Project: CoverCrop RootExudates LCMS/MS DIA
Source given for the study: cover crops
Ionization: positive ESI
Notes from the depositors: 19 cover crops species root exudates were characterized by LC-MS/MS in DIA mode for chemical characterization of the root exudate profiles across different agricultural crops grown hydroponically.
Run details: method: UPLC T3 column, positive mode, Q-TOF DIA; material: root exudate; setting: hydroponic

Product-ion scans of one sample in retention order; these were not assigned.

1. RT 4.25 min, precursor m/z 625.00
621.4036 <14.9>
620.4005 <50.8>
609.3098 <27.5>
539.2677 <17.2>
526.2929 <15.2>
525.2892 <71.4>
476.3291 <25.2>
475.3265 <94.2>
468.2239 <60.7>
435.2201 <35.7>
421.2415 <51.2>
407.2256 <38.9>
395.1322 <29.5>
391.1942 <67.1>
378.2192 <17.0>
377.2152 <100.0>
303.1785 <45.9>
288.1448 <44.2>
225.0922 <17.1>
219.1866 <24.7>
207.0667 <18.7>
149.0238 <56.5>
144.1017 <24.9>
137.1076 <49.9>
121.0300 <16.6>
112.1126 <35.1>
107.0495 <21.7>
84.0811 <31.7>

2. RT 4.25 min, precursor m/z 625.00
620.4004 <39.0>
609.3099 <24.5>
525.2897 <16.1>
476.3294 <24.3>
475.3262 <100.0>
468.2237 <42.3>
435.2215 <23.7>
421.2417 <38.6>
407.2250 <13.4>
395.1327 <20.8>
391.1947 <45.5>
378.2190 <16.3>
377.2155 <89.7>
365.1220 <17.2>
337.2487 <11.7>
303.1789 <28.0>
288.1452 <32.4>
225.0915 <13.7>
219.1861 <18.4>
207.0663 <17.2>
204.9812 <18.3>
149.0241 <66.3>
144.1017 <16.0>
137.1075 <37.7>
121.0298 <19.3>
112.1125 <26.2>
107.0501 <17.4>
84.0812 <24.7>

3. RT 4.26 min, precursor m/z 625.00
621.4015 <11.5>
620.3997 <37.1>
609.3095 <21.5>
519.1919 <10.8>
476.3282 <25.7>
475.3255 <100.0>
468.2230 <26.6>
435.2198 <14.0>
429.0505 <10.9>
421.2406 <20.3>
391.1940 <30.8>
378.2191 <13.6>
377.2148 <71.9>
365.1218 <38.0>
357.0193 <11.3>
303.1783 <18.4>
288.1447 <24.4>
225.0910 <14.8>
219.1861 <13.8>
207.0669 <17.0>
204.9811 <23.3>
149.0238 <72.5>
144.1013 <13.4>
137.1074 <28.2>
121.0293 <23.0>
112.1125 <23.7>
107.0495 <16.1>
84.0812 <19.3>

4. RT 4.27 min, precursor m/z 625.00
621.4026 <14.5>
620.3994 <45.8>
609.3091 <23.5>
476.3286 <24.8>
475.3258 <100.0>
468.2236 <26.0>
429.0506 <15.9>
391.1940 <24.6>
385.9726 <13.3>
378.2192 <11.0>
377.2149 <57.8>
366.1249 <13.2>
365.1215 <83.6>
357.0191 <15.1>
335.1949 <10.6>
303.1787 <14.3>
288.1444 <25.6>
225.0911 <16.8>
219.1863 <12.8>
207.0663 <18.8>
204.9810 <27.9>
149.0237 <82.3>
144.1016 <13.2>
137.1075 <26.1>
121.0293 <27.6>
112.1121 <25.2>
107.0497 <20.1>
84.0813 <19.3>

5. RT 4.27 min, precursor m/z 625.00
621.4022 <12.3>
620.3995 <37.2>
609.3094 <16.9>
508.2982 <7.0>
476.3290 <14.2>
475.3257 <56.2>
468.2232 <22.0>
429.0496 <12.7>
391.1939 <15.9>
385.9722 <9.5>
377.2147 <30.3>
366.1251 <16.7>
365.1211 <100.0>
357.0193 <12.7>
303.1775 <7.3>
288.1447 <19.3>
225.0914 <11.4>
219.1858 <8.7>
213.0938 <10.1>
207.0659 <13.1>
204.9811 <20.4>
149.0236 <64.3>
144.1013 <10.9>
137.1075 <17.7>
121.0291 <19.9>
112.1124 <19.2>
107.0497 <13.9>
84.0812 <14.8>

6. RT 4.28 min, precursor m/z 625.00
621.4031 <9.0>
620.4004 <28.5>
609.3105 <12.6>
508.2999 <4.8>
476.3293 <7.3>
475.3262 <30.5>
468.2240 <19.3>
429.0501 <9.0>
391.1944 <12.3>
385.9724 <7.1>
377.2149 <16.1>
366.1256 <16.8>
365.1216 <100.0>
357.0192 <8.4>
288.1452 <15.0>
225.0912 <6.5>
219.1861 <5.8>
213.0926 <6.0>
207.0662 <9.3>
204.9814 <15.1>
204.1026 <5.0>
149.0238 <44.9>
144.1014 <8.5>
137.1077 <11.5>
121.0295 <14.6>
112.1125 <13.4>
107.0499 <8.3>
84.0813 <10.4>

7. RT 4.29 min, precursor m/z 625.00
621.4027 <7.5>
620.3994 <22.7>
609.3093 <12.9>
508.2985 <4.5>
476.3281 <4.3>
475.3254 <16.6>
468.2235 <10.6>
429.0501 <7.8>
391.1935 <9.1>
385.9721 <5.6>
377.2148 <14.7>
366.1245 <17.7>
365.1212 <100.0>
357.0189 <7.1>
337.2487 <5.7>
288.1446 <8.9>
286.1808 <4.9>
225.0913 <5.1>
219.1859 <5.2>
207.0662 <7.5>
204.9809 <11.7>
204.1018 <6.0>
149.0236 <36.1>
144.1017 <5.0>
137.1074 <10.2>
121.0292 <12.1>
112.1123 <10.3>
84.0811 <6.5>

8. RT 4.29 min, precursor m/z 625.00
621.4012 <6.5>
620.3992 <20.8>
609.3089 <13.9>
508.2986 <6.1>
475.3252 <12.4>
469.1097 <5.2>
468.2236 <7.8>
429.0498 <8.9>
391.1938 <6.6>
385.9719 <5.9>
377.2148 <13.6>
366.1246 <18.0>
365.1211 <100.0>
357.0185 <7.6>
352.9970 <4.1>
337.2483 <6.9>
288.1444 <7.9>
286.1806 <4.6>
225.0910 <6.1>
219.1860 <6.4>
207.0662 <8.3>
204.9809 <12.0>
204.1020 <5.4>
149.0235 <37.4>
137.1075 <12.8>
121.0290 <12.8>
112.1123 <10.4>
84.0812 <5.9>

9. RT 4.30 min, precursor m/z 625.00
621.4022 <6.3>
620.3997 <20.0>
609.3101 <11.5>
508.3000 <10.1>
475.3258 <8.4>
469.1108 <6.8>
468.2234 <8.1>
429.0504 <9.2>
391.1934 <3.6>
385.9725 <6.2>
377.2148 <8.9>
366.1250 <18.1>
365.3147 <3.7>
365.1213 <100.0>
357.0190 <7.6>
352.9969 <4.4>
337.2491 <7.0>
288.1445 <7.7>
225.0913 <5.7>
219.1861 <7.6>
207.0663 <8.7>
204.9813 <12.2>
149.0237 <39.6>
144.1018 <4.1>
137.1077 <16.2>
121.0292 <13.5>
112.1125 <9.9>
84.0813 <5.5>

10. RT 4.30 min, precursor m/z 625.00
621.4029 <7.4>
620.3996 <24.1>
609.3094 <7.2>
583.2935 <3.9>
508.2996 <12.6>
475.3254 <6.5>
469.1112 <6.3>
468.2240 <10.0>
429.0504 <8.4>
385.9725 <5.8>
377.2151 <4.9>
366.1250 <17.5>
365.1214 <100.0>
363.0687 <5.0>
357.0189 <7.2>
352.9968 <3.9>
337.2491 <5.5>
288.1447 <8.2>
225.0910 <4.1>
219.1861 <8.9>
207.0663 <9.1>
204.9812 <11.6>
149.0237 <39.0>
144.1017 <4.2>
137.1076 <17.5>
121.0293 <13.0>
112.1124 <9.0>
84.0815 <5.6>

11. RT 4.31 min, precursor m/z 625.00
621.4024 <9.5>
620.3997 <29.3>
609.3094 <3.9>
583.2928 <4.7>
508.2998 <12.2>
475.3253 <6.1>
469.1114 <4.1>
468.2233 <12.9>
429.0491 <6.2>
385.9721 <4.8>
366.1246 <17.2>
365.1212 <100.0>
363.0687 <4.8>
357.0192 <6.0>
337.2491 <4.0>
288.1445 <9.0>
219.1861 <8.5>
207.0661 <7.6>
204.9813 <10.3>
149.0237 <33.3>
144.1020 <5.3>
137.1077 <17.3>
121.0289 <10.7>
119.0494 <3.9>
112.1124 <8.3>
107.0499 <3.6>
91.0546 <3.8>
84.0811 <6.6>

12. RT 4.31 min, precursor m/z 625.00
621.4034 <9.8>
620.3998 <31.0>
583.2938 <5.9>
568.2938 <4.9>
508.2995 <9.1>
475.3256 <7.6>
469.2268 <4.1>
468.2235 <16.4>
429.0502 <3.3>
366.1255 <18.3>
365.3147 <3.7>
365.1215 <100.0>
357.0193 <3.5>
337.2485 <3.3>
311.1835 <3.4>
288.1448 <9.8>
219.1866 <7.9>
207.0663 <5.8>
204.9813 <7.0>
149.0238 <23.9>
144.1019 <5.6>
137.1076 <14.4>
121.0291 <7.3>
119.0497 <4.5>
112.1125 <7.4>
107.0499 <3.5>
91.0545 <4.3>
84.0810 <7.1>

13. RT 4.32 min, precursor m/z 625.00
621.4025 <7.0>
620.3995 <22.0>
583.2931 <5.7>
569.3068 <3.4>
568.2941 <6.7>
508.2990 <5.2>
475.3256 <8.0>
469.2267 <3.4>
468.2235 <13.7>
435.2206 <2.9>
366.1250 <18.7>
365.3147 <3.9>
365.1216 <100.0>
337.2487 <2.9>
288.1448 <7.6>
285.1302 <2.9>
277.0695 <2.9>
219.1864 <4.6>
207.0662 <3.3>
204.9812 <3.2>
149.0239 <12.8>
144.1019 <4.3>
137.1076 <9.4>
121.0294 <3.9>
119.0496 <3.5>
112.1124 <5.5>
91.0547 <3.4>
84.0812 <5.7>

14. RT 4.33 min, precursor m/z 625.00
621.4033 <5.0>
620.3997 <15.8>
583.2939 <6.3>
569.3120 <7.7>
568.2944 <6.7>
508.2991 <3.2>
475.3256 <7.4>
469.2277 <2.6>
468.2235 <10.4>
435.2201 <2.6>
367.1272 <3.1>
366.1252 <21.0>
365.3143 <4.4>
365.1217 <100.0>
288.1446 <6.1>
277.0698 <3.2>
260.2009 <2.0>
219.1861 <2.5>
207.0660 <2.5>
204.9815 <2.1>
149.0237 <7.2>
144.1020 <3.4>
137.1073 <5.2>
129.0539 <2.7>
112.1124 <4.1>
107.0498 <2.3>
84.0812 <4.5>

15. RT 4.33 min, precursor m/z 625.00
621.4023 <3.5>
620.3994 <10.8>
583.2939 <6.3>
570.3170 <3.7>
569.3134 <13.9>
568.2939 <3.3>
508.2991 <2.4>
475.3250 <4.4>
468.2231 <7.0>
367.1304 <2.6>
366.1244 <13.6>
365.1209 <100.0>
288.1447 <4.3>
277.0690 <2.9>
204.9809 <2.2>
149.0238 <4.8>
144.1016 <2.4>
137.1072 <2.5>
129.0536 <2.6>
112.1123 <2.9>
84.0810 <3.5>

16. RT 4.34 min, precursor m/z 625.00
621.4029 <3.4>
620.3997 <10.9>
585.2904 <2.6>
584.2961 <2.1>
583.2938 <7.9>
570.3176 <6.3>
569.3144 <25.7>
508.2999 <2.8>
475.3253 <2.7>
468.2235 <7.6>
367.1290 <2.7>
366.1266 <15.1>
365.1217 <100.0>
288.1447 <4.4>
277.0690 <2.5>
204.9811 <3.0>
149.0238 <4.4>
144.1019 <2.8>
129.0533 <2.2>
112.1123 <2.5>
84.0812 <3.7>

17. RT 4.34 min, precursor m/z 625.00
621.4030 <5.8>
620.3996 <18.1>
585.2901 <6.5>
584.2968 <3.6>
583.2941 <14.6>
571.3201 <3.6>
570.3177 <16.0>
569.3146 <65.9>
508.2993 <7.3>
469.2272 <4.4>
468.2232 <18.4>
367.1274 <2.9>
366.1248 <20.0>
365.3144 <4.3>
365.1217 <100.0>
311.1833 <2.8>
306.1501 <3.4>
288.1446 <9.3>
277.0688 <3.0>
270.1347 <3.1>
204.9815 <6.5>
149.0238 <7.0>
144.1021 <5.7>
133.0871 <3.4>
129.0537 <2.7>
112.1123 <4.2>
107.0499 <3.0>
84.0813 <7.5>

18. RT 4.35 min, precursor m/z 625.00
621.4027 <6.6>
620.4004 <22.0>
585.2897 <9.4>
584.2975 <3.8>
583.2940 <14.7>
571.3204 <5.3>
570.3181 <25.7>
569.5563 <3.5>
569.3149 <100.0>
547.3324 <3.7>
509.3028 <2.9>
508.3003 <12.1>
496.2895 <3.5>
469.2270 <6.1>
468.2235 <26.2>
366.1255 <12.5>
365.1214 <73.2>
311.1833 <4.6>
306.1508 <4.8>
288.1447 <11.6>
270.1340 <3.8>
204.9812 <7.9>
149.0239 <7.3>
144.1020 <7.5>
133.0865 <4.9>
112.1125 <4.5>
107.0501 <3.3>
84.0812 <9.4>

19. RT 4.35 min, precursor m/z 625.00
621.4030 <5.7>
620.4001 <17.9>
585.2891 <9.0>
584.2974 <2.8>
583.2944 <11.6>
571.3201 <5.6>
570.3179 <25.2>
569.5563 <3.6>
569.3151 <100.0>
547.3322 <3.6>
508.3003 <11.1>
496.2899 <3.7>
469.2271 <4.8>
468.2235 <19.8>
366.1259 <4.3>
365.1215 <26.6>
311.1842 <5.1>
306.1508 <4.5>
294.1493 <2.7>
288.1450 <9.2>
270.1338 <2.9>
204.9813 <7.0>
149.0239 <6.4>
144.1021 <5.8>
133.0867 <4.5>
112.1126 <3.9>
107.0498 <3.1>
84.0812 <7.7>

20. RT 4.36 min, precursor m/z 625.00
621.4026 <5.2>
620.4000 <16.6>
585.2897 <9.4>
584.2979 <2.8>
583.2943 <10.6>
571.3204 <5.5>
570.3183 <26.1>
569.5563 <3.7>
569.3151 <100.0>
547.3322 <3.7>
508.3000 <9.1>
496.2893 <4.1>
469.2263 <3.4>
468.2233 <14.7>
385.9724 <2.7>
365.1219 <9.1>
347.2031 <2.8>
311.1836 <5.4>
306.1504 <4.9>
294.1490 <2.9>
288.1448 <7.3>
204.9815 <6.8>
149.0237 <6.6>
144.1023 <4.7>
133.0869 <4.7>
112.1126 <3.8>
107.0500 <3.2>
84.0814 <6.1>

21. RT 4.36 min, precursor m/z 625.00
621.4028 <5.5>
620.3997 <16.7>
585.2886 <9.2>
583.2946 <10.0>
571.3204 <5.9>
570.3179 <26.0>
569.5560 <3.7>
569.3149 <100.0>
547.3332 <3.7>
508.2998 <6.9>
496.2898 <4.6>
468.2233 <11.0>
429.0496 <3.1>
385.9722 <3.3>
365.1226 <3.3>
357.0192 <3.0>
347.2036 <3.3>
311.1833 <5.1>
306.1501 <6.6>
294.1495 <3.2>
288.1449 <6.5>
204.9814 <8.0>
149.0239 <7.2>
144.1019 <4.2>
133.0867 <4.5>
112.1124 <3.9>
107.0496 <3.3>
84.0812 <5.6>

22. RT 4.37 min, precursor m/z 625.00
621.4036 <4.7>
620.4004 <14.6>
585.2892 <9.6>
583.2953 <8.1>
571.3197 <3.1>
570.3181 <22.1>
569.3151 <100.0>
547.3329 <3.5>
508.3000 <5.7>
496.2909 <5.3>
468.2237 <8.7>
429.0504 <4.0>
385.9725 <3.8>
357.0203 <3.7>
347.2044 <3.9>
311.1838 <4.8>
306.1504 <8.2>
296.1480 <2.6>
294.1493 <2.9>
288.1449 <5.4>
204.9815 <8.3>
184.1338 <3.2>
149.0240 <7.5>
144.1024 <3.6>
133.0870 <4.3>
112.1127 <3.5>
107.0497 <3.3>
84.0814 <4.8>

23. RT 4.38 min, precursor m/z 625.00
621.4026 <3.5>
620.4001 <11.1>
586.2932 <3.1>
585.2888 <13.5>
583.2939 <6.7>
570.3168 <20.5>
569.3144 <100.0>
547.3334 <4.8>
508.2996 <6.5>
496.2901 <7.3>
468.2234 <9.6>
429.0501 <3.8>
385.9721 <3.6>
357.0197 <3.5>
347.2040 <4.3>
311.1839 <4.1>
306.1505 <9.2>
296.1482 <2.9>
294.1496 <3.0>
288.1451 <5.9>
204.9811 <8.2>
184.1335 <3.7>
177.1111 <3.1>
149.0239 <7.1>
144.1022 <3.5>
133.0870 <5.8>
112.1125 <3.3>
84.0812 <4.8>

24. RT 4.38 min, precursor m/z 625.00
620.4003 <5.3>
586.2914 <2.4>
585.2891 <10.2>
583.2947 <4.2>
571.3218 <3.8>
570.3187 <20.6>
569.3151 <100.0>
547.3336 <3.9>
508.3004 <4.2>
496.2912 <5.2>
468.2240 <7.6>
347.2045 <2.6>
311.1837 <2.2>
306.1503 <4.6>
294.1499 <2.1>
288.1449 <4.0>
204.9815 <4.2>
184.1333 <2.6>
177.1113 <2.2>
149.0240 <3.8>
144.1021 <2.5>
133.0867 <4.7>
84.0813 <3.2>

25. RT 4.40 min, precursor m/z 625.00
621.4034 <5.5>
620.3998 <17.6>
585.2900 <8.5>
583.2941 <14.9>
571.3202 <5.4>
570.3182 <24.4>
569.3149 <100.0>
547.3333 <4.2>
496.2906 <6.8>
479.2465 <4.9>
468.2236 <8.8>
449.3102 <6.6>
435.2198 <4.3>
421.2407 <7.2>
347.2042 <7.7>
311.1838 <6.4>
294.1497 <10.6>
288.1451 <6.3>
284.2230 <6.0>
251.1078 <6.5>
227.0598 <5.2>
184.1334 <12.4>
166.1230 <6.3>
149.0241 <4.2>
133.0866 <5.1>
112.1124 <4.2>
107.0498 <5.8>
84.0812 <5.7>

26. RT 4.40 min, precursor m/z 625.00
621.4022 <11.1>
620.4000 <37.4>
585.2886 <8.8>
583.2949 <21.6>
570.3177 <24.6>
569.3150 <100.0>
496.2905 <14.0>
479.2467 <10.7>
468.2237 <12.4>
451.2514 <11.3>
449.3105 <18.5>
435.2218 <11.0>
422.2537 <8.4>
421.2413 <21.4>
347.2048 <23.3>
311.1832 <16.5>
294.1498 <20.0>
288.1447 <11.5>
284.2229 <22.7>
251.1077 <11.3>
227.0605 <14.7>
184.1337 <46.1>
166.1232 <22.2>
149.0240 <9.4>
144.1018 <8.3>
112.1126 <11.5>
107.0498 <12.3>
84.0812 <11.7>

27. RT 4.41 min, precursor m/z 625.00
620.3994 <37.6>
583.2943 <16.4>
570.3182 <13.6>
569.3145 <55.4>
496.2907 <21.7>
479.2462 <18.3>
451.2517 <26.5>
449.3097 <31.6>
435.2213 <21.5>
422.2533 <13.7>
421.2411 <40.5>
363.0695 <17.0>
347.2046 <43.6>
311.1838 <26.8>
294.1501 <19.3>
288.1451 <17.8>
284.2227 <48.6>
267.2072 <13.5>
251.1102 <12.6>
227.0601 <25.3>
202.1446 <17.7>
185.1349 <15.8>
184.1336 <100.0>
166.1230 <49.3>
149.0239 <14.6>
112.1124 <19.4>
107.0497 <17.1>
84.0815 <16.4>

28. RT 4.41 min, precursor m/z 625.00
620.3990 <21.1>
569.3146 <19.2>
496.2909 <25.0>
479.2463 <21.5>
451.2517 <33.4>
449.3102 <35.9>
435.2214 <24.4>
421.2411 <50.1>
415.1649 <15.6>
363.0692 <20.4>
350.2372 <16.4>
347.2047 <51.1>
311.1835 <34.3>
294.1506 <15.5>
288.1456 <18.4>
284.2227 <48.8>
273.1686 <14.3>
267.2079 <17.3>
227.0599 <33.5>
225.0917 <15.0>
202.1447 <17.1>
185.1342 <16.9>
184.1337 <100.0>
166.1231 <47.4>
149.0238 <16.8>
112.1125 <27.9>
107.0503 <18.2>
84.0815 <18.5>

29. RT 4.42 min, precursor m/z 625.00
496.2909 <47.8>
479.2463 <33.4>
451.2514 <51.6>
449.3101 <67.5>
435.2208 <40.3>
421.2409 <94.2>
415.1643 <33.2>
365.1218 <24.3>
363.0692 <27.1>
350.2379 <30.7>
347.2042 <81.1>
311.1836 <67.1>
288.1449 <26.6>
284.2229 <49.2>
273.1681 <24.0>
267.2074 <26.3>
227.0596 <59.5>
225.0919 <26.5>
209.0492 <23.1>
184.1338 <100.0>
177.1033 <22.8>
166.1231 <47.9>
157.1338 <24.6>
149.0238 <25.7>
119.0496 <22.8>
112.1123 <52.8>
107.0497 <23.3>
84.0817 <25.4>

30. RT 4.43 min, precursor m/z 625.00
496.2908 <55.0>
479.2462 <22.2>
465.2671 <19.5>
451.2513 <50.5>
450.3132 <19.4>
449.3101 <82.6>
435.2202 <37.4>
421.2414 <100.0>
415.1644 <31.1>
365.1215 <22.5>
350.2385 <25.1>
347.2043 <69.3>
320.2224 <25.2>
311.1832 <68.1>
288.1450 <22.6>
284.2221 <19.3>
273.1681 <21.4>
267.2072 <23.9>
227.0594 <54.3>
225.0917 <23.6>
209.0493 <22.2>
184.1334 <40.5>
166.1226 <18.9>
157.1340 <27.5>
119.0496 <22.6>
112.1124 <52.7>
107.0495 <20.5>
84.0815 <22.9>

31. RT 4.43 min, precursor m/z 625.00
496.2903 <48.1>
479.2463 <16.6>
465.2680 <23.9>
451.2513 <60.3>
450.3131 <23.4>
449.3098 <100.0>
435.2203 <37.4>
422.2447 <16.7>
421.2414 <89.2>
415.1645 <21.6>
365.1212 <21.3>
347.2043 <56.4>
320.2222 <23.5>
311.1834 <59.4>
303.1691 <18.4>
288.1454 <21.0>
273.1676 <20.7>
267.2074 <24.3>
239.2126 <20.2>
227.0595 <41.6>
225.0918 <26.1>
209.0492 <17.6>
157.1341 <31.3>
119.0495 <16.3>
112.1123 <50.9>
107.0497 <18.5>
100.1125 <16.3>
84.0814 <20.3>

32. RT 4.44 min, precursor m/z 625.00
496.2904 <32.9>
479.2466 <12.6>
465.2677 <27.4>
451.2518 <61.6>
450.3129 <22.1>
449.3102 <100.0>
435.2205 <36.6>
422.2441 <13.5>
421.2410 <70.4>
365.1213 <23.6>
347.2047 <52.1>
320.2220 <18.0>
311.1836 <42.6>
303.1693 <22.3>
288.1457 <17.3>
274.2165 <12.4>
273.1681 <23.6>
267.2072 <29.9>
239.2121 <24.5>
227.0600 <27.9>
225.0915 <33.5>
157.1338 <39.0>
121.0292 <17.1>
119.0493 <12.6>
112.1125 <57.5>
107.0497 <18.0>
100.1125 <17.6>
84.0815 <17.7>

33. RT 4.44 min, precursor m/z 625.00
496.2907 <23.8>
479.2468 <17.8>
465.2672 <29.4>
451.2512 <65.6>
450.3133 <23.0>
449.3094 <100.0>
435.2203 <44.9>
422.2433 <14.1>
421.2412 <74.2>
365.1214 <35.4>
347.2042 <60.5>
320.2225 <17.3>
311.1837 <43.7>
303.1690 <27.6>
288.1454 <20.2>
274.2166 <20.5>
273.1675 <26.4>
267.2073 <43.2>
239.2128 <37.3>
227.0599 <19.8>
225.0913 <44.0>
157.1339 <61.1>
121.0290 <21.8>
112.1123 <79.5>
107.0496 <23.7>
100.1125 <27.1>
84.0811 <19.0>
83.0858 <14.1>

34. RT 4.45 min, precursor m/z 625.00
479.2468 <22.8>
465.2676 <24.8>
451.2515 <48.3>
450.3129 <20.3>
449.3102 <83.4>
435.2207 <47.0>
421.2415 <83.9>
365.1221 <39.8>
348.2120 <15.9>
347.2048 <73.0>
335.1114 <18.5>
320.2231 <15.4>
311.1835 <48.9>
303.1692 <26.6>
300.1964 <29.4>
288.1458 <22.5>
274.2172 <29.8>
273.1675 <25.3>
267.2078 <54.5>
239.2127 <43.1>
225.0919 <45.1>
157.1343 <68.0>
121.0298 <23.6>
112.1125 <100.0>
107.0499 <23.7>
100.1125 <29.2>
84.0816 <19.8>
83.0859 <17.0>

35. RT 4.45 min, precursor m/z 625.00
479.2455 <21.0>
451.2497 <21.8>
449.3095 <57.3>
435.2201 <41.9>
422.2430 <19.7>
421.2404 <100.0>
415.1003 <16.0>
365.1214 <27.1>
348.2124 <15.7>
347.2041 <70.0>
335.1104 <19.9>
311.1834 <46.7>
303.1684 <17.0>
300.1961 <58.7>
288.1451 <19.2>
274.2166 <36.3>
273.1678 <21.7>
267.2070 <39.7>
239.2126 <27.5>
225.0910 <30.2>
157.1337 <47.7>
121.0294 <17.3>
114.0555 <16.4>
112.1123 <81.5>
107.0497 <20.4>
100.1122 <21.1>
86.0605 <15.5>
84.0813 <18.2>

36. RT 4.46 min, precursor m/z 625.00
449.3093 <37.5>
435.2204 <37.1>
422.2451 <18.9>
421.2409 <100.0>
415.1010 <17.3>
365.1220 <13.6>
348.2133 <14.7>
347.2043 <59.2>
335.1105 <20.6>
318.2071 <15.3>
311.2323 <15.6>
311.1830 <39.6>
301.1989 <18.0>
300.1963 <88.4>
288.1462 <17.3>
274.2167 <28.6>
273.1676 <20.7>
267.2071 <21.0>
239.2120 <14.2>
236.1255 <15.8>
225.0907 <16.0>
157.1340 <22.0>
119.0499 <13.6>
114.0554 <17.6>
112.1123 <59.0>
100.1121 <13.8>
86.0602 <16.8>
84.0814 <14.5>

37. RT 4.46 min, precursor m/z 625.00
612.3214 <11.4>
450.2119 <11.6>
449.3089 <31.3>
435.2213 <31.9>
422.2445 <14.2>
421.2413 <77.2>
415.1002 <17.5>
348.2112 <12.1>
347.2040 <45.4>
335.1113 <19.5>
318.2068 <18.5>
311.2332 <19.0>
311.1834 <30.1>
301.1991 <21.4>
300.1963 <100.0>
288.1461 <14.0>
274.2172 <16.7>
273.1676 <24.9>
236.1263 <15.8>
225.0915 <10.0>
202.1596 <12.3>
119.0498 <10.1>
114.0553 <19.2>
112.1124 <41.1>
107.0501 <9.9>
86.0603 <18.1>
84.0814 <12.9>
83.0863 <10.0>

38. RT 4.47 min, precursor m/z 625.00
612.3206 <16.9>
588.4101 <16.5>
450.3130 <10.7>
450.2115 <11.6>
449.3088 <46.2>
435.2208 <30.1>
422.2451 <12.7>
421.2410 <63.7>
415.1004 <27.4>
348.2077 <10.3>
347.2043 <44.8>
335.1114 <20.8>
318.2065 <18.5>
311.2330 <21.5>
311.1827 <24.3>
301.1993 <20.5>
300.1963 <100.0>
288.1462 <14.9>
273.1681 <38.5>
236.1264 <14.6>
208.1337 <9.7>
202.1595 <16.6>
149.0233 <10.9>
144.0822 <12.6>
114.0553 <19.6>
112.1124 <37.1>
86.0605 <17.9>
84.0816 <13.7>

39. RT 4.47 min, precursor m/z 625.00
613.3320 <26.1>
612.3201 <38.8>
588.4099 <37.6>
450.3129 <17.9>
449.3094 <82.3>
435.2201 <41.1>
422.2428 <16.1>
421.2410 <78.5>
415.1006 <51.1>
348.1844 <21.8>
347.2039 <53.6>
335.1108 <41.1>
318.2061 <20.5>
311.2328 <26.0>
311.1833 <30.6>
301.1992 <18.9>
300.1960 <100.0>
288.1456 <22.0>
273.1678 <74.6>
269.2224 <16.8>
208.1330 <15.9>
202.1590 <24.4>
149.0233 <16.5>
144.0829 <17.7>
114.0553 <21.5>
112.1124 <55.1>
86.0605 <16.8>
84.0816 <20.3>

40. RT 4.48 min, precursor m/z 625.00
614.3423 <17.8>
613.3382 <70.8>
612.3202 <46.7>
588.4099 <51.8>
450.3135 <17.4>
449.3098 <76.4>
435.2204 <45.2>
422.2441 <18.6>
421.2416 <87.4>
415.1010 <40.1>
348.1829 <22.3>
347.2038 <54.6>
335.1112 <58.3>
311.2329 <19.6>
311.1829 <26.9>
307.2383 <18.8>
300.1962 <52.0>
288.1459 <24.5>
273.1680 <100.0>
269.2231 <21.2>
225.0912 <18.0>
208.1333 <20.1>
202.1591 <19.4>
149.0235 <16.6>
126.0551 <17.0>
114.0923 <16.1>
112.1126 <54.4>
84.0813 <21.4>

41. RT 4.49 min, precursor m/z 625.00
614.3437 <26.1>
613.3401 <100.0>
612.3214 <20.8>
589.4125 <11.2>
588.4105 <40.1>
449.3095 <30.5>
435.2205 <31.5>
422.2444 <13.8>
421.2415 <62.7>
415.1008 <17.6>
348.1854 <15.7>
347.2043 <30.3>
335.1111 <40.4>
330.1703 <10.7>
311.1833 <19.1>
307.2389 <16.4>
300.1962 <12.3>
288.1469 <15.6>
274.1714 <10.3>
273.1677 <64.9>
269.2230 <14.3>
225.0922 <11.6>
208.1339 <13.9>
149.0232 <9.1>
126.0551 <12.0>
114.0920 <8.6>
112.1126 <32.4>
84.0815 <14.2>

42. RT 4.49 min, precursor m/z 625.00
615.3461 <6.1>
614.3442 <26.5>
613.3405 <100.0>
612.3200 <6.3>
589.4125 <8.8>
588.4100 <28.3>
449.3099 <9.1>
435.2203 <21.2>
422.2438 <9.0>
421.2410 <44.2>
415.1001 <6.6>
348.1837 <8.9>
347.2041 <14.4>
335.1105 <21.8>
330.1707 <6.8>
311.1836 <10.3>
307.2383 <9.4>
288.1474 <8.9>
279.2073 <7.6>
274.1708 <5.8>
273.1676 <38.3>
225.0914 <5.8>
208.1333 <8.5>
133.0866 <6.3>
126.0555 <6.5>
115.0528 <5.3>
112.1124 <15.6>
84.0812 <8.0>

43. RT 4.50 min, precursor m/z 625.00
615.3473 <6.4>
614.3447 <26.3>
613.3411 <100.0>
591.3583 <4.4>
589.4133 <7.6>
588.4100 <23.4>
435.2208 <14.8>
422.2452 <6.0>
421.2414 <31.3>
415.1005 <4.1>
348.1829 <6.5>
347.2041 <8.2>
335.1108 <10.6>
330.1707 <5.1>
311.1833 <6.1>
307.2384 <4.3>
288.1479 <5.4>
279.2073 <7.0>
274.1713 <3.8>
273.1679 <26.9>
225.0915 <3.4>
208.1335 <5.9>
197.1291 <3.3>
133.0863 <6.0>
126.0552 <5.0>
115.0522 <4.5>
112.1124 <8.5>
84.0815 <4.5>

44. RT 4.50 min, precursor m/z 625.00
615.3459 <6.2>
614.3442 <26.8>
613.5912 <3.4>
613.3407 <100.0>
608.3834 <2.8>
591.3590 <4.6>
589.4131 <7.2>
588.4098 <22.5>
566.4270 <2.7>
435.2202 <10.1>
422.2445 <4.3>
421.2413 <21.4>
348.1837 <5.4>
347.2037 <5.9>
335.1111 <5.3>
330.1700 <4.1>
311.1833 <4.0>
288.1481 <4.1>
279.2073 <7.0>
274.1706 <3.2>
273.1676 <20.8>
208.1337 <4.6>
197.1291 <3.2>
133.0864 <5.5>
126.0550 <4.0>
115.0519 <3.4>
112.1123 <5.6>
84.0812 <3.2>

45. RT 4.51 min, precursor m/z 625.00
615.3461 <6.3>
614.3446 <27.3>
613.5911 <3.5>
613.3407 <100.0>
608.3839 <3.2>
591.3593 <4.8>
589.4131 <6.2>
588.4098 <19.2>
435.2202 <7.5>
422.2449 <3.3>
421.2413 <17.2>
348.1841 <5.6>
347.2041 <4.6>
335.1107 <3.4>
330.1707 <3.8>
311.1832 <3.5>
302.2115 <3.6>
288.1478 <3.5>
279.2073 <7.1>
274.1710 <2.8>
273.1679 <19.5>
208.1336 <4.3>
205.0971 <3.1>
197.1283 <3.2>
133.0864 <5.1>
126.0551 <3.7>
115.0521 <3.4>
112.1123 <4.5>

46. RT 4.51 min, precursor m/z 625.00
615.3455 <6.1>
614.3443 <27.3>
613.5908 <3.6>
613.3406 <100.0>
608.3853 <3.2>
591.3586 <4.6>
589.4127 <4.2>
588.4097 <13.5>
435.2202 <5.4>
422.2441 <2.8>
421.2410 <14.7>
348.1830 <4.6>
347.2047 <3.4>
330.1708 <3.9>
311.1831 <3.6>
302.2119 <4.9>
288.1456 <2.7>
279.2073 <8.0>
274.1717 <2.6>
273.1679 <17.5>
208.1333 <4.2>
205.0973 <3.3>
197.1290 <3.8>
177.1115 <2.4>
133.0862 <5.3>
126.0552 <3.4>
115.0514 <3.8>
112.1124 <4.2>

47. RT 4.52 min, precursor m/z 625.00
615.3460 <6.3>
614.3438 <28.0>
613.5905 <3.6>
613.3401 <100.0>
608.3840 <3.3>
591.3581 <4.8>
589.4115 <2.4>
588.4092 <7.3>
435.2194 <3.6>
421.2408 <10.8>
348.1815 <4.2>
347.2040 <2.3>
330.1704 <3.1>
311.1828 <3.3>
302.2111 <5.8>
288.1457 <2.4>
279.2069 <8.9>
274.1708 <2.4>
273.1674 <16.8>
225.0908 <2.6>
208.1333 <3.6>
205.0970 <3.1>
197.1285 <4.2>
177.1122 <2.4>
133.0861 <5.6>
126.0551 <3.1>
115.0516 <4.3>
112.1122 <3.7>

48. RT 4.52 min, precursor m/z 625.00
615.3469 <5.3>
614.3455 <23.2>
613.3401 <100.0>
608.3840 <4.2>
591.3586 <6.4>
588.4098 <3.4>
449.3096 <3.1>
421.2408 <6.7>
362.1748 <2.3>
348.1815 <3.2>
335.1107 <2.4>
330.1705 <2.6>
311.1839 <2.9>
302.2115 <7.1>
288.1450 <2.3>
279.2073 <10.2>
273.1679 <16.4>
263.2126 <2.7>
225.0915 <3.0>
208.1333 <3.3>
205.0971 <3.4>
197.1291 <4.5>
177.1122 <3.1>
133.0862 <6.9>
126.0549 <2.3>
115.0514 <4.6>
112.1124 <3.2>
89.0598 <2.6>

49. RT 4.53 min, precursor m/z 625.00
615.3514 <6.5>
614.3455 <23.7>
613.3411 <100.0>
608.3859 <4.1>
591.3597 <6.2>
449.3096 <2.9>
421.2416 <2.2>
335.1114 <2.0>
302.2120 <4.9>
279.2076 <6.0>
273.1680 <10.4>
225.0918 <2.2>
205.0975 <2.2>
197.1292 <2.8>
177.1126 <3.0>
133.0863 <6.2>
115.0518 <2.8>
112.1128 <2.1>
89.0601 <2.7>

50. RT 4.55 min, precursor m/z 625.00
615.3469 <6.3>
614.3452 <26.4>
613.5919 <3.5>
613.3414 <100.0>
608.3858 <3.0>
591.3595 <5.0>
539.3036 <3.0>
450.3120 <2.6>
449.3098 <11.5>
337.2103 <3.3>
311.1839 <3.8>
302.2128 <2.7>
288.1455 <4.2>
287.1765 <3.1>
279.2072 <2.9>
273.1682 <9.3>
263.2122 <5.1>
213.0911 <2.5>
205.0960 <12.5>
190.0743 <5.0>
177.1125 <2.3>
163.1227 <4.4>
149.0239 <2.7>
133.0852 <6.0>
114.0915 <3.2>
112.1126 <4.1>
89.0602 <2.3>
84.0815 <3.5>

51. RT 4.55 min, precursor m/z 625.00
615.3470 <5.7>
614.3448 <25.7>
613.3409 <100.0>
591.3588 <4.9>
570.1989 <5.9>
523.2732 <5.6>
450.3129 <7.1>
449.3099 <30.5>
415.1006 <8.1>
337.2106 <10.7>
311.1839 <8.3>
288.1451 <8.7>
287.1754 <7.4>
273.1678 <16.2>
263.2126 <12.7>
213.0915 <5.6>
207.0683 <4.7>
205.0951 <35.3>
190.0744 <12.6>
163.1230 <11.1>
163.0329 <4.8>
149.0237 <7.0>
144.1008 <5.1>
133.0839 <8.4>
114.0918 <8.9>
112.1124 <9.4>
107.0496 <4.8>
84.0813 <8.0>
